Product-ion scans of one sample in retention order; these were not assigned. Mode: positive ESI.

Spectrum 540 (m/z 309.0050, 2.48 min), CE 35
280.996 100
245.074 98
266.980 28
202.971 22
246.065 14
280.123 12
202.015 11
244.007 10
210.208 9
265.938 9
209.166 8
176.081 6
174.956 4
217.112 3

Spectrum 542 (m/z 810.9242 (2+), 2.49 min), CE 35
736.563 100
680.051 54
1164.526 17
1165.545 10
788.563 10
737.422 10
787.852 9
666.558 9
665.799 8
1065.460 8
1221.554 7
723.166 7
722.321 6
680.986 6

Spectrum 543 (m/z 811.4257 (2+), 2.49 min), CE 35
736.993 100
680.243 43
1165.541 17
736.305 15
722.959 14
788.305 14
680.958 13
666.268 13
794.009 9
1066.486 8
788.995 8
1164.550 8
1222.516 6
1166.558 6

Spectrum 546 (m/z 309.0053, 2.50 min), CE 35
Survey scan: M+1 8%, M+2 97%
281.016 100
245.077 95
267.007 35
203.006 21
280.158 14
244.138 14
246.087 13
265.906 11
210.100 10
201.965 10
209.019 9
176.083 5
175.029 5
282.143 5

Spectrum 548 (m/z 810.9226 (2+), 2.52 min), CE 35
736.376 100
680.094 83
736.992 66
1164.527 30
788.040 30
1165.542 13
1065.445 12
1221.528 12
722.985 12
666.484 11
793.548 11
722.324 11
665.769 9
727.634 7

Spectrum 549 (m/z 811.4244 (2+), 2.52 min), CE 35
736.922 100
680.240 44
788.517 17
1165.477 16
722.795 14
666.236 11
793.639 10
680.981 10
1164.475 8
1222.544 7
1066.428 6
1166.438 4
667.002 4
728.549 4

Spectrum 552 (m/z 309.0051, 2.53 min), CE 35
281.135 100
245.045 85
266.983 28
203.090 22
246.038 15
244.168 12
210.093 12
266.006 11
201.997 11
280.112 11
209.097 10
176.063 6
175.013 4
181.200 3

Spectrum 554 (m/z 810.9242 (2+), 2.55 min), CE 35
736.591 100
680.019 61
1164.485 18
666.037 14
788.549 12
722.398 11
787.788 11
1165.484 10
681.005 10
793.243 9
723.025 9
737.427 9
1065.417 8
1221.497 7

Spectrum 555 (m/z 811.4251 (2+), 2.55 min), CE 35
736.780 100
680.219 50
737.451 30
788.462 25
1165.487 18
666.232 14
681.005 14
722.819 10
1164.543 9
793.633 9
1066.458 8
1222.527 7
728.089 7
723.486 7

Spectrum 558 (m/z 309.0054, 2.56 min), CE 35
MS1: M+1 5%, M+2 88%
281.015 100
245.060 88
266.976 34
203.102 22
246.025 13
266.006 12
244.046 10
280.015 10
210.166 10
202.000 10
209.054 8
176.130 5
174.947 4
181.117 3

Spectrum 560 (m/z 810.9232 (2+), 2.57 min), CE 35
736.275 100
680.108 89
736.957 84
788.058 27
1164.492 25
722.563 19
666.033 18
793.124 16
1165.538 15
1221.501 11
1065.477 10
994.512 7
728.221 6
1222.441 6

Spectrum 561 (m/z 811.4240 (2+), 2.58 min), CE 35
736.761 100
680.234 50
737.463 33
788.527 22
1165.515 18
680.966 16
666.207 16
722.808 15
1222.484 9
728.128 8
1164.480 7
1066.462 7
1166.510 7
794.004 6

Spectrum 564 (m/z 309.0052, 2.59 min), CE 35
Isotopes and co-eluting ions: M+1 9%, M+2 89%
281.030 100
245.042 90
266.959 33
203.031 20
246.117 15
202.027 13
280.063 12
244.188 10
210.072 10
266.004 9
209.195 8
174.981 6
176.021 5
224.036 4

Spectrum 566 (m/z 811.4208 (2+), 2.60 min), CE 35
736.743 100
680.205 50
737.443 29
1165.542 18
788.272 17
666.225 15
681.006 15
1164.486 12
722.749 12
1066.509 8
789.004 8
1222.568 8
793.345 6
794.116 6

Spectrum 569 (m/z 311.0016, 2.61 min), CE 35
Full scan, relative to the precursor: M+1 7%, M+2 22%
283.042 100
247.021 61
268.989 46
245.069 28
267.969 17
205.094 15
281.986 12
246.070 12
248.056 11
203.014 9
203.996 8
210.158 6
202.061 5
209.173 4

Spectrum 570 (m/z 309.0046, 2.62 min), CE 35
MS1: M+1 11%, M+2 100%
280.984 100
245.072 85
266.902 31
202.983 19
246.059 13
244.236 12
202.008 11
265.926 11
280.022 11
210.226 11
209.113 9
176.017 5
175.056 4
181.046 3

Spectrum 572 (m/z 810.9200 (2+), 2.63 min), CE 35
736.526 100
679.798 27
680.498 26
788.046 18
1164.551 17
666.039 13
722.598 13
1165.556 11
737.410 9
1065.434 8
1221.559 8
793.196 7
727.653 5
1222.496 5

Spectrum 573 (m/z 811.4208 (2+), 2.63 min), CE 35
736.788 100
680.247 52
737.462 41
788.525 23
1165.469 19
723.001 16
680.982 15
666.291 12
1164.474 10
793.625 9
1222.594 8
1066.467 8
1166.521 8
728.152 6

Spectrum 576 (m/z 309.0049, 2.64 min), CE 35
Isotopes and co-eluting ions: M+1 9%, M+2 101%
281.090 100
245.049 91
266.964 32
203.109 21
246.125 15
244.204 14
201.999 13
266.005 12
209.067 10
210.073 10
280.006 9
176.095 5
174.955 4
181.155 3

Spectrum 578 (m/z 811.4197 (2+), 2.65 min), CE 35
736.719 100
680.567 34
679.935 26
737.516 17
788.515 15
1165.493 14
666.154 13
723.037 12
1164.545 12
793.169 8
1066.509 7
1222.560 7
794.006 6
1065.448 6

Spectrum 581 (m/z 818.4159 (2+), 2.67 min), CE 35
786.556 100
736.504 64
680.004 59
778.061 47
1164.480 41
801.157 21
666.020 19
1065.447 19
1165.549 17
1221.493 15
722.548 14
687.935 11
994.375 9
472.232 8

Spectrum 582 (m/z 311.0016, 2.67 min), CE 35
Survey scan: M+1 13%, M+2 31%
283.025 100
247.016 61
268.996 32
245.054 29
205.022 14
267.999 12
246.056 10
282.010 8
204.090 8
203.033 8
248.105 8
210.057 7
209.047 5
178.084 4

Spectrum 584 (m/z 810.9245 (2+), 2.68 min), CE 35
736.557 100
680.030 53
788.052 21
1164.522 19
737.484 10
665.828 10
722.456 10
1065.470 9
1221.667 9
1165.523 9
793.099 9
727.655 6
723.133 6
666.537 6

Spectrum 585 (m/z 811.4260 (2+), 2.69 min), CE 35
736.743 100
680.245 57
788.507 27
737.393 25
680.963 21
1165.500 18
723.036 18
666.230 14
1164.471 9
794.060 9
1222.524 8
793.358 8
1066.493 7
802.140 6

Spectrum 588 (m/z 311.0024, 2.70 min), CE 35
283.022 100
247.094 54
269.005 37
244.983 30
205.021 13
282.089 12
267.923 10
248.088 9
246.072 9
210.107 7
202.983 7
204.066 6
209.190 6
202.012 5

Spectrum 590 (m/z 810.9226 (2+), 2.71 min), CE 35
736.567 100
679.811 29
680.458 27
1164.506 17
788.503 10
787.799 9
1165.549 9
722.346 9
665.872 8
1221.490 7
737.483 7
723.050 7
793.184 6
1065.499 6

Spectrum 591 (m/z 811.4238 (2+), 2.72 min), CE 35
736.972 100
680.503 37
788.462 19
1165.573 12
722.939 12
666.189 11
793.565 8
1222.495 8
679.820 6
1164.668 6
1066.519 5
1166.573 5
728.061 4
1065.532 3

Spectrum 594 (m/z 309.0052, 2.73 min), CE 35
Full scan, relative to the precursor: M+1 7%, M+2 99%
281.040 100
245.081 91
266.948 39
202.975 19
246.099 15
210.100 12
280.145 11
265.922 11
244.156 11
201.976 10
209.095 9
176.010 5
181.127 4
282.014 3

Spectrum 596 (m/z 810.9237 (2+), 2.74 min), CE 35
736.307 100
736.962 87
679.819 51
680.482 43
788.035 29
1164.455 29
666.091 25
722.602 24
1165.492 15
793.480 13
1221.511 13
1065.501 12
1066.474 7
1222.468 7

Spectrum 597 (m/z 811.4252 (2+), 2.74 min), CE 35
736.810 100
680.496 49
737.532 25
788.547 21
1165.507 20
722.878 15
666.259 11
1066.460 9
1164.485 9
793.664 8
1222.539 8
1166.542 8
679.789 7
728.192 6

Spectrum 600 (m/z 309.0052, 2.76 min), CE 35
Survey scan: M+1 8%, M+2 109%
281.015 100
245.033 84
267.032 33
203.060 21
246.161 17
265.950 12
209.133 11
244.006 10
279.968 10
202.022 10
210.182 9
176.100 5
175.006 5
282.155 2

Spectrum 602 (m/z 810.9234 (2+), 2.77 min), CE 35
736.264 100
737.068 82
679.786 52
680.464 48
1164.470 29
665.986 27
787.851 22
722.589 20
788.630 16
1165.455 16
1065.506 14
1221.516 12
793.514 12
727.754 8

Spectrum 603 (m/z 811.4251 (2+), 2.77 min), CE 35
737.063 100
680.247 41
788.489 23
723.012 17
680.971 17
736.408 17
1165.498 15
666.175 14
793.996 9
737.912 8
1164.564 7
1222.534 7
728.036 6
1166.519 5

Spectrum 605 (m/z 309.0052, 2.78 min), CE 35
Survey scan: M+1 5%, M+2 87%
280.988 100
245.076 91
267.007 35
202.958 23
280.170 15
246.066 15
244.218 14
265.909 13
201.990 12
209.203 12
210.141 9
175.985 6
282.054 6
175.034 4

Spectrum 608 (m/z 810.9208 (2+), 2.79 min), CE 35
736.563 100
679.806 26
680.474 25
1164.514 17
788.146 17
666.078 14
722.553 11
1165.471 10
793.539 8
1065.499 7
1221.483 6
737.443 6
1222.514 4
727.664 4

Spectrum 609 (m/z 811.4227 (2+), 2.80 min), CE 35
737.152 100
680.381 50
1165.497 18
736.445 18
788.385 15
722.991 13
666.253 12
793.657 7
1222.480 7
789.113 6
1164.497 6
1066.467 5
728.479 4
1166.575 4

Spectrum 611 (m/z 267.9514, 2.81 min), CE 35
239.946 100
204.060 34
202.024 19
166.062 7
167.136 5
176.094 5
224.998 3
168.071 3
169.139 3
174.077 3

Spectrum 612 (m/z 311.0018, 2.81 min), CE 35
282.990 100
247.071 61
268.948 39
245.043 31
282.125 13
205.071 13
268.037 13
246.141 11
210.192 9
248.051 9
202.966 8
204.004 7
209.087 5
244.219 4

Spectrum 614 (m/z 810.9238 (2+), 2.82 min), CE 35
736.566 100
680.055 51
1164.479 19
666.078 14
722.640 13
787.880 11
788.510 10
737.484 10
1165.536 9
793.118 7
1221.456 7
1065.483 6
727.891 5
680.971 4

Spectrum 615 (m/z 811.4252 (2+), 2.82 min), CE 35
736.739 100
680.203 51
737.495 36
680.964 27
1165.485 20
788.949 14
722.804 14
666.298 13
788.309 13
1164.537 12
793.632 11
1166.526 10
1066.532 7
1222.584 7

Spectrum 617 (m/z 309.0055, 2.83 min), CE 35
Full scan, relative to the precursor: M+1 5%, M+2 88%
280.983 100
245.053 88
267.009 32
202.974 19
246.132 15
265.992 13
244.168 13
201.981 10
209.063 10
279.928 9
210.137 9
175.110 5
176.028 4
282.101 4

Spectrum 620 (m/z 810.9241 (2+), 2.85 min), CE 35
736.538 100
680.038 53
788.118 20
1164.446 19
722.666 16
666.124 16
737.409 14
1165.485 11
793.272 10
1065.375 10
680.912 8
1221.498 7
727.641 6
801.740 4

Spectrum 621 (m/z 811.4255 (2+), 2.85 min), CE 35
736.777 100
680.253 54
737.453 32
788.561 22
1165.546 21
680.968 16
722.794 13
666.274 13
793.639 12
1164.532 8
1222.483 7
1066.434 6
723.444 5
1166.516 4

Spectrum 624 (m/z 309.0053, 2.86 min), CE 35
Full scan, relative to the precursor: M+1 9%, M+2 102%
281.010 100
245.031 85
266.875 32
202.937 21
246.057 14
201.961 12
244.008 11
265.972 11
210.141 10
280.003 10
209.116 9
175.993 7
175.030 5
181.174 3

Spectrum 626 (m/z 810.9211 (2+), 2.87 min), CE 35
736.377 100
680.076 80
737.001 57
1164.486 22
722.551 22
666.053 19
1165.483 16
787.769 13
1221.531 11
1065.490 11
788.374 10
793.190 8
727.674 8
1066.453 7

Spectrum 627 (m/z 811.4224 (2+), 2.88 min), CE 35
736.789 100
680.193 52
737.478 34
788.587 25
680.969 19
1165.536 16
722.813 12
666.243 10
1164.512 9
1066.464 9
1222.530 8
793.907 7
793.281 6
667.028 5

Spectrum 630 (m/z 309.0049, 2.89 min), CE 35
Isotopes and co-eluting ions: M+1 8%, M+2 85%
281.039 100
245.069 90
266.882 35
203.069 21
246.069 15
202.029 14
244.160 14
265.909 14
210.097 13
279.999 11
209.098 10
176.076 6
175.048 5
181.188 2

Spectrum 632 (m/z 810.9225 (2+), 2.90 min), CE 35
736.548 100
679.756 25
680.438 24
1164.530 19
722.628 12
788.567 12
793.417 12
737.387 11
665.963 11
787.820 10
1165.490 8
1221.523 7
1065.458 7
727.672 6

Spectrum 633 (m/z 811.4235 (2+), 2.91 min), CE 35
736.785 100
680.221 53
737.490 30
788.509 25
1165.482 20
680.977 19
666.285 15
722.961 14
793.767 12
1164.481 8
728.129 7
1222.484 7
1066.505 6
1166.631 5

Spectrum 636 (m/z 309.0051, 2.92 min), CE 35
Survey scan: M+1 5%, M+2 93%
245.101 100
281.026 98
267.031 35
203.007 18
246.132 14
202.019 13
209.072 11
280.001 10
244.024 9
210.035 9
265.915 8
176.041 6
174.961 5
238.997 4

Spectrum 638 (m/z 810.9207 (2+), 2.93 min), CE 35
736.548 100
680.040 49
788.157 20
1164.523 16
722.607 16
737.421 12
1165.593 11
665.916 10
793.002 8
1221.573 8
680.813 7
666.561 6
1065.469 6
1166.571 5

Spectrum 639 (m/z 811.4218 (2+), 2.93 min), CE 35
736.785 100
680.238 45
737.576 24
788.513 20
1165.571 19
680.885 19
666.212 16
722.814 13
793.732 13
1164.637 10
1222.575 7
728.208 7
1166.592 6
1066.507 6

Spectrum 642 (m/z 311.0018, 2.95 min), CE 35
282.995 100
247.043 56
269.054 33
245.055 29
204.990 14
246.070 13
267.994 13
248.143 9
281.994 9
210.104 6
204.063 6
202.959 6
209.144 5
212.078 4

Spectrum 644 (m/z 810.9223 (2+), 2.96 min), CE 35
736.336 100
736.982 69
679.823 45
680.462 41
788.065 30
1164.498 28
666.042 19
793.184 16
1165.495 16
723.090 12
722.356 12
1221.504 12
1065.446 11
794.045 8

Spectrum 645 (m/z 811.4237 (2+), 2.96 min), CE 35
736.973 100
680.589 42
788.450 19
1165.524 16
723.010 12
679.925 11
666.510 10
793.635 9
1164.589 6
1066.476 5
1222.549 5
1166.626 3
728.081 3
1221.623 3

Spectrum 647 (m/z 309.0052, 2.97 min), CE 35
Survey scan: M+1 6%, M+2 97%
281.007 100
245.029 92
266.955 29
203.066 20
246.143 13
202.009 11
280.074 11
265.951 9
210.127 9
244.003 8
209.155 8
176.047 5
175.014 5
239.067 3

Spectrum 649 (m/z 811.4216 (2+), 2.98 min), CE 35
737.067 100
680.440 47
736.446 21
788.279 15
666.498 14
1165.579 14
679.824 11
722.849 9
1164.615 8
793.662 8
1222.462 7
789.126 7
1066.540 6
1166.630 5

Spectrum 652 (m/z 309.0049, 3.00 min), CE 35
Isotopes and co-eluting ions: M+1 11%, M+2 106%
280.982 100
245.042 91
266.988 33
202.984 21
246.153 14
265.891 12
280.147 12
202.032 11
210.120 10
244.064 10
209.115 8
176.039 7
175.059 3
181.139 3

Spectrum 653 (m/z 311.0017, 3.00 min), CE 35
283.023 100
247.116 61
268.967 32
245.067 32
205.034 14
282.167 14
267.972 14
246.251 13
248.191 8
209.167 8
204.043 8
202.974 7
210.128 6
244.241 5

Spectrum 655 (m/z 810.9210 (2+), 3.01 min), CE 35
736.561 100
680.063 40
1164.456 16
788.069 15
722.604 13
1165.508 10
666.040 10
793.101 8
737.450 6
1065.402 6
680.841 6
1221.422 5
727.718 4
1066.359 4

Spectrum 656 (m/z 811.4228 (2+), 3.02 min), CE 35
736.937 100
680.328 57
1165.524 22
788.471 20
666.372 14
722.753 10
1164.592 9
737.923 8
1222.599 7
1066.353 6
723.415 6
794.006 5
1166.489 5
681.305 5

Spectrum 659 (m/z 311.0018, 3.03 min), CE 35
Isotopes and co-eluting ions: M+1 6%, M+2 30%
283.004 100
247.096 62
269.031 27
245.086 26
268.011 15
205.030 11
282.015 10
246.109 8
248.088 7
210.104 7
202.964 6
204.080 6
209.169 6
178.080 4

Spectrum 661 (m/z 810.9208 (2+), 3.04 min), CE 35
736.582 100
680.051 53
1164.498 17
722.561 14
666.085 14
788.507 10
1165.514 9
787.754 9
1065.442 9
737.446 7
793.171 7
1221.602 6
727.667 5
1066.376 4

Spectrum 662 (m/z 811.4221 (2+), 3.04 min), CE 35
736.779 100
680.246 54
737.455 38
788.491 26
1165.543 18
680.948 15
722.776 11
666.209 11
1164.682 9
1066.507 9
794.036 8
1222.503 8
1166.546 7
1065.528 6

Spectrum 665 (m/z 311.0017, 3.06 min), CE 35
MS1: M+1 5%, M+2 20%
283.033 100
247.079 62
268.984 37
245.093 29
205.137 15
282.180 13
246.124 12
267.937 11
248.183 9
204.096 8
203.077 8
210.145 5
202.019 5
178.116 4

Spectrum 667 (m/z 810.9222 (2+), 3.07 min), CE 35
736.546 100
680.047 44
788.043 17
1164.530 16
722.591 14
666.047 13
737.383 9
1065.402 9
1165.521 9
793.186 9
1221.495 7
680.994 5
727.620 5
994.408 4

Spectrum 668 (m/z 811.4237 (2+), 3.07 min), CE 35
736.833 100
680.247 52
737.531 26
788.677 23
1165.497 22
680.990 18
722.924 15
666.508 12
793.668 10
1222.536 9
1164.495 8
1066.490 7
1166.483 6
728.488 6

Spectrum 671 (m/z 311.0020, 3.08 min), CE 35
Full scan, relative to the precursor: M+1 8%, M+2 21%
283.020 100
247.050 61
268.973 35
245.063 28
268.026 15
282.122 14
205.066 14
246.087 11
248.099 9
203.952 7
210.188 7
202.976 6
209.083 5
178.082 5

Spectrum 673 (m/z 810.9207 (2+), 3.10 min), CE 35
736.545 100
680.051 51
1164.478 18
666.085 13
787.824 12
1165.511 10
723.065 9
788.529 9
722.361 8
1221.494 8
1065.395 8
737.473 7
793.244 7
1222.558 4

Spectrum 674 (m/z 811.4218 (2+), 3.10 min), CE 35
736.780 100
680.268 50
737.472 28
788.341 18
1165.516 18
680.954 15
666.505 14
722.803 13
793.998 9
1164.501 8
1222.573 7
728.116 7
789.132 7
1066.448 7

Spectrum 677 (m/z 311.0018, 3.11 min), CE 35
283.019 100
247.048 54
268.944 30
245.084 25
205.103 13
282.144 12
267.908 10
246.100 10
248.121 8
203.095 8
204.051 7
210.105 6
209.138 5
178.106 3

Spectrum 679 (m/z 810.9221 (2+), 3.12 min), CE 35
736.377 100
680.071 78
737.007 70
788.062 31
1164.506 28
722.610 28
665.992 23
1165.529 18
1065.437 14
1221.587 13
793.289 10
680.962 9
1222.511 9
727.407 7

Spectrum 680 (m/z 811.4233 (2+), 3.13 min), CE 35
736.824 100
680.169 48
737.566 27
788.496 21
1165.531 19
680.844 16
666.120 14
723.019 14
1222.473 8
793.659 8
1164.529 8
1066.512 8
666.930 6
1166.546 5

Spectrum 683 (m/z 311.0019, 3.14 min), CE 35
282.993 100
247.106 59
268.949 36
245.084 28
246.113 15
282.158 14
267.981 13
205.084 12
248.203 8
204.117 7
202.976 6
210.105 6
209.071 6
178.095 4

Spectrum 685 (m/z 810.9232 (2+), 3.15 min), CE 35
736.329 100
736.968 89
679.821 52
680.449 45
1164.484 34
722.534 24
788.613 22
666.053 20
787.795 18
1165.483 14
793.097 13
727.720 11
1065.452 11
1221.544 11

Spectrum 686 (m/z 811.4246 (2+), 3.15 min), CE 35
736.758 100
680.215 56
737.484 39
681.005 21
1165.591 20
788.234 16
666.178 15
722.831 12
1164.640 12
728.057 10
794.060 10
1066.498 9
1222.576 9
802.099 8

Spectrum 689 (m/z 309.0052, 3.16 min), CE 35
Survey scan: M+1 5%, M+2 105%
281.026 100
245.098 88
267.005 33
203.007 21
246.068 16
244.302 15
265.923 14
202.027 14
280.008 10
210.130 9
209.117 9
176.083 5
175.049 4
181.095 2

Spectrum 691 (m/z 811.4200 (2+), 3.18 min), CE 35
737.007 100
680.401 46
1165.501 12
788.302 12
666.312 10
722.734 9
793.746 7
789.114 7
1222.593 6
728.022 5
1066.512 5
1166.581 5
1164.518 5
723.503 4

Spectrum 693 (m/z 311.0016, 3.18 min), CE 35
283.037 100
247.084 62
268.956 36
245.025 28
205.081 14
282.213 13
267.977 12
246.159 12
204.053 8
248.064 7
203.013 7
210.114 6
209.113 6
244.227 4

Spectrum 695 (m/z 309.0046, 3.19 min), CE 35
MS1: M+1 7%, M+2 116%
280.999 100
245.107 91
266.998 36
203.070 25
265.967 12
279.989 11
244.131 11
246.152 11
202.001 11
210.173 9
209.117 8
176.084 7
174.948 6
239.009 3

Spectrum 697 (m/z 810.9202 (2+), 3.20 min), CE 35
736.302 100
736.972 98
680.018 95
666.099 32
722.467 32
1164.587 27
787.878 25
788.575 21
793.070 20
680.836 16
1165.570 16
1221.570 13
994.408 13
1065.482 13

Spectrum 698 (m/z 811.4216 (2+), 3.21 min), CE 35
736.925 100
680.380 50
788.523 19
1165.577 15
722.876 10
793.589 9
666.154 9
1164.647 8
1222.462 6
728.068 5
1066.466 5
1166.515 4
1065.490 4
737.986 4

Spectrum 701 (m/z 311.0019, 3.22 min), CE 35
282.942 100
247.087 62
268.983 41
245.042 32
204.962 15
281.936 12
267.982 12
246.090 11
202.984 8
203.988 8
210.202 8
248.207 7
209.200 6
201.969 4

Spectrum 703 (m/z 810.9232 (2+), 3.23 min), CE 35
736.542 100
680.038 51
788.024 17
1164.469 16
666.028 14
722.612 12
793.073 10
1165.490 9
737.402 9
1221.529 8
1065.382 8
727.933 5
994.448 4
1066.482 4

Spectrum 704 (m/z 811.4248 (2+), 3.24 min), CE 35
736.912 100
680.240 44
788.494 21
1165.513 15
680.936 14
666.217 12
722.842 9
1164.581 9
737.956 7
728.228 7
995.396 5
1066.558 5
793.894 5
1166.589 5

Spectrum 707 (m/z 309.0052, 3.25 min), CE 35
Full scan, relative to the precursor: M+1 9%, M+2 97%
281.032 100
245.074 95
267.030 33
203.039 21
280.260 15
246.097 14
265.922 12
201.962 11
244.075 11
209.083 9
210.136 9
175.022 5
176.053 5
181.190 3

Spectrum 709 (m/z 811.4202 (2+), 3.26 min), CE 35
736.750 100
680.212 47
737.469 28
788.472 23
1165.482 17
722.855 15
680.966 15
666.520 14
794.009 8
1164.504 8
1222.561 7
1066.484 6
1065.461 6
1166.605 6

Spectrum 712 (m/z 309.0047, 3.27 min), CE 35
281.016 100
245.062 75
266.932 33
203.047 17
265.954 13
246.149 12
244.220 11
280.102 10
201.966 9
210.097 9
209.080 7
175.978 5
175.085 5

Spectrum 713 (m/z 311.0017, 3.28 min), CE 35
283.051 100
247.100 64
268.947 38
245.110 29
268.023 16
205.089 15
282.225 15
246.122 13
248.128 10
202.970 8
210.124 7
203.987 7
209.091 6
212.087 4

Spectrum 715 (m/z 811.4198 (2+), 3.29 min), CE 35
736.736 100
680.273 60
737.429 44
788.518 26
1165.541 25
666.244 19
680.972 17
723.008 15
794.055 10
1222.615 9
1066.489 9
1164.524 8
1166.496 7
793.277 6

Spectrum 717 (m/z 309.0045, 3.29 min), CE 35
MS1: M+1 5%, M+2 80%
281.008 100
245.047 91
267.014 34
203.095 22
280.261 18
266.019 13
202.093 13
246.092 13
244.050 10
210.150 9
209.100 9
176.150 7
175.162 5
181.161 4

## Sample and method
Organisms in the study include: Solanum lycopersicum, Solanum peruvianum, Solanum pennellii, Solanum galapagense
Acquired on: LTQ-FT (Thermo Fisher Scientific)
Sample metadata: organism: Solanum lycopersicum; cultivar: Furikoma; tissue: fruit
Dataset: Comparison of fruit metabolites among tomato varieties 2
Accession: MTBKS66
